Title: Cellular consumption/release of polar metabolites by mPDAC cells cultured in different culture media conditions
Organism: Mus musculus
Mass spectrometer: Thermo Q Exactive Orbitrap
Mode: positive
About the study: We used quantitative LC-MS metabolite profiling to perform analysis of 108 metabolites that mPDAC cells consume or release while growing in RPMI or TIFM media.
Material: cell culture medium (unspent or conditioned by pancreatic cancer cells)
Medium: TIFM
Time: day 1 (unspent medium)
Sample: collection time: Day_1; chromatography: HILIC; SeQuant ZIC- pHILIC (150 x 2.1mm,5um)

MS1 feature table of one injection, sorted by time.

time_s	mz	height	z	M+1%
203	848.770	8.4e4	-	-
203	161.097	7.7e4	-	-
203	878.810	6.0e4	-	-
203	135.104	5.0e4	-	-
203	844.728	4.9e4	-	-
203	137.108	4.3e4	-	-
205	262.145	1.6e5	-	-
205	850.785	7.3e4	1	62
205	259.191	6.9e4	-	-
205	268.015	5.3e4	-	-
205	386.327	4.9e4	-	-
205	275.278	4.8e4	-	-
205	458.235	4.6e4	-	-
206	230.141	1.7e5	-	-
206	302.197	1.6e5	-	-
206	214.181	5.7e4	-	-
206	264.160	5.7e4	-	-
206	231.125	5.2e4	-	-
206	388.255	5.2e4	-	-
206	208.047	4.5e4	-	-
206	292.015	4.4e4	-	-
206	258.244	4.0e4	-	-
206	898.785	3.7e4	-	-
207	90.055	2.6e5	-	-
207	92.062	2.3e5	-	-
207	304.371	1.3e5	-	-
207	468.391	6.6e4	-	-
207	200.129	5.5e4	-	-
207	212.165	5.5e4	-	-
207	311.315	3.9e4	-	-
208	151.097	6.3e5	-	-
208	168.123	5.7e5	-	-
208	252.109	3.8e5	-	-
208	180.125	3.4e5	-	-
208	256.131	2.0e5	-	-
209	304.301	6.8e5	1	24
209	169.134	5.8e5	-	-
209	280.166	3.8e5	-	-
209	402.359	3.6e5	-	-
209	284.332	3.0e5	-	-
209	208.064	2.7e5	-	-
209	165.106	2.6e5	-	-
209	374.172	2.5e5	-	-
209	91.113	2.5e5	-	-
209	306.182	2.4e5	-	-
209	138.095	2.2e5	-	-
209	413.109	1.4e5	-	-
209	342.203	1.1e5	-	-
211	188.121	8.9e5	1	13
211	141.079	8.2e5	-	-
211	208.155	7.4e5	-	-
211	127.087	6.6e5	-	-
211	159.509	6.4e5	-	-
211	310.132	5.9e5	-	-
211	162.114	5.9e5	-	-
211	361.188	5.4e5	-	-
211	89.071	3.8e5	-	-
211	78.034	3.7e5	-	-
211	204.124	3.4e5	-	-
211	865.325	3.4e5	-	-
211	523.462	3.4e5	-	-
211	283.123	3.2e5	-	-
211	166.109	2.5e5	-	-
211	216.327	2.5e5	-	-
211	109.124	2.5e5	-	-
211	294.447	2.5e5	-	-
211	460.391	2.4e5	-	-
211	92.089	2.4e5	-	-
211	132.102	2.4e5	-	-
211	159.450	2.3e5	-	-
211	144.157	2.2e5	-	-
211	168.139	2.2e5	-	-
211	301.949	2.2e5	-	-
211	312.402	2.1e5	-	-
211	246.171	2.1e5	-	-
211	152.945	2.1e5	-	-
211	187.061	2.1e5	-	-
211	197.556	2.0e5	-	-
211	146.713	1.9e5	-	-
211	232.649	1.9e5	-	-
211	104.107	1.9e5	-	-
211	247.167	1.9e5	-	-
211	94.785	1.8e5	-	-
211	165.625	1.8e5	-	-
211	228.269	1.7e5	-	-
211	211.764	1.7e5	-	-
211	115.618	1.7e5	-	-
211	424.365	1.7e5	-	-
211	143.082	1.6e5	-	-
211	274.202	1.6e5	-	-
211	256.784	1.6e5	-	-
211	173.117	1.6e5	-	-
211	104.427	1.6e5	-	-
211	211.111	1.5e5	-	-
211	82.647	1.5e5	-	-
211	411.564	1.4e5	-	-
211	235.119	1.3e5	-	-
211	96.045	1.3e5	-	-
211	89.217	1.3e5	-	-
211	74.539	1.3e5	-	-
